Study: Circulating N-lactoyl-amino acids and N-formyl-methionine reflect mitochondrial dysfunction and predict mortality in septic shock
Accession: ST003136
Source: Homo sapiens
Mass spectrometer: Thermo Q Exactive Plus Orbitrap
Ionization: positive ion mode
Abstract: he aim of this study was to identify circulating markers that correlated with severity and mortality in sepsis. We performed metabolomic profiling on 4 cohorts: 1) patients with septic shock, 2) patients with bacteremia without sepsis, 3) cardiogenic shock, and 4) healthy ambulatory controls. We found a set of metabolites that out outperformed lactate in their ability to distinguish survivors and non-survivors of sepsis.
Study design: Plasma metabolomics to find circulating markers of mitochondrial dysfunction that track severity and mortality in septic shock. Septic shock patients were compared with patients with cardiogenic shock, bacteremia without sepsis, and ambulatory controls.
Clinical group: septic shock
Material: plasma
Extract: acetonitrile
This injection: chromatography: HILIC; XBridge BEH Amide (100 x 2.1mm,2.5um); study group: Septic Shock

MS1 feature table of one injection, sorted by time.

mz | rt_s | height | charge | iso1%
275.106 | 238 | 1.2e5 | - | -
287.100 | 238 | 1.2e5 | - | -
238.071 | 238 | 1.2e5 | - | -
313.100 | 238 | 7.5e4 | - | -
214.138 | 238 | 7.3e4 | - | -
568.348 | 238 | 6.9e4 | - | -
217.082 | 238 | 5.0e4 | - | -
244.850 | 238 | 4.4e4 | - | -
89.071 | 238 | 4.1e4 | - | -
130.930 | 238 | 3.9e4 | - | -
341.008 | 238 | 3.9e4 | - | -
186.891 | 238 | 3.6e4 | - | -
718.022 | 238 | 3.4e4 | - | -
347.961 | 238 | 3.1e4 | - | -
99.092 | 238 | 3.1e4 | - | -
176.038 | 239 | 2.4e5 | - | -
209.048 | 239 | 1.5e5 | - | -
104.992 | 239 | 1.3e5 | - | -
195.087 | 239 | 9.3e4 | - | -
309.146 | 239 | 6.5e4 | - | -
416.593 | 239 | 6.5e4 | 2 | 40
158.027 | 239 | 5.7e4 | - | -
162.022 | 239 | 5.4e4 | - | -
138.091 | 239 | 5.3e4 | - | -
297.088 | 239 | 3.8e4 | - | -
325.175 | 240 | 5.6e4 | - | -
195.113 | 240 | 4.7e4 | - | -
181.097 | 240 | 4.4e4 | - | -
307.019 | 241 | 1.4e5 | - | -
73.076 | 241 | 1.2e5 | - | -
522.154 | 241 | 1.1e5 | - | -
205.086 | 241 | 9.1e4 | - | -
205.051 | 241 | 8.9e4 | - | -
136.048 | 241 | 8.8e4 | - | -
215.089 | 241 | 6.2e4 | - | -
403.085 | 241 | 4.8e4 | - | -
124.112 | 241 | 4.2e4 | - | -
118.065 | 243 | 5.6e5 | - | -
157.076 | 243 | 2.4e5 | - | -
265.035 | 243 | 1.5e5 | - | -
107.049 | 244 | 7.8e5 | - | -
132.081 | 244 | 4.1e5 | - | -
409.186 | 244 | 2.9e5 | - | -
475.132 | 244 | 1.5e5 | - | -
170.060 | 244 | 1.5e5 | - | -
143.073 | 244 | 1.0e5 | - | -
221.092 | 244 | 8.6e4 | - | -
218.092 | 244 | 7.5e4 | - | -
115.054 | 244 | 6.6e4 | - | -
587.285 | 244 | 5.8e4 | - | -
462.196 | 244 | 5.7e4 | - | -
94.065 | 245 | 8.7e5 | - | -
114.091 | 245 | 4.9e5 | - | -
271.074 | 245 | 4.0e5 | - | -
560.306 | 245 | 4.0e5 | - | -
293.056 | 245 | 3.9e5 | - | -
130.065 | 245 | 3.8e5 | - | -
609.327 | 245 | 2.3e5 | 1 | 43
206.095 | 245 | 2.2e5 | - | -
120.037 | 245 | 2.1e5 | - | -
380.255 | 245 | 2.1e5 | - | -
394.995 | 245 | 1.9e5 | - | -
115.039 | 245 | 1.7e5 | - | -
436.121 | 245 | 1.4e5 | - | -
307.144 | 245 | 1.3e5 | - | -
611.343 | 245 | 1.3e5 | - | -
784.582 | 245 | 1.3e5 | - | -
97.028 | 245 | 1.1e5 | - | -
189.067 | 245 | 1.1e5 | - | -
783.571 | 245 | 1.1e5 | - | -
732.553 | 245 | 1.0e5 | - | -
172.119 | 245 | 9.4e4 | - | -
142.065 | 245 | 8.2e4 | - | -
758.568 | 246 | 5.7e5 | 1 | 45
281.031 | 246 | 5.1e5 | - | -
102.046 | 246 | 2.8e5 | - | -
126.012 | 246 | 2.7e5 | - | -
260.047 | 246 | 1.8e5 | - | -
85.040 | 246 | 1.7e5 | - | -
172.096 | 246 | 1.5e5 | - | -
305.186 | 246 | 1.3e5 | - | -
176.139 | 246 | 1.1e5 | - | -
229.154 | 246 | 1.1e5 | - | -
170.092 | 246 | 9.6e4 | - | -
408.179 | 246 | 8.1e4 | - | -
128.107 | 246 | 8.0e4 | - | -
327.008 | 246 | 7.5e4 | - | -
378.240 | 246 | 7.2e4 | - | -
220.108 | 246 | 6.6e4 | - | -
301.118 | 246 | 6.4e4 | - | -
125.090 | 246 | 6.3e4 | - | -
314.148 | 246 | 5.9e4 | - | -
315.993 | 246 | 5.8e4 | - | -
77.038 | 247 | 6.1e5 | - | -
207.112 | 247 | 6.1e5 | - | -
175.079 | 247 | 5.8e5 | - | -
80.049 | 247 | 5.4e5 | - | -
607.312 | 247 | 4.2e5 | 1 | 28
93.070 | 247 | 4.1e5 | - | -
760.584 | 247 | 3.6e5 | 1 | 49
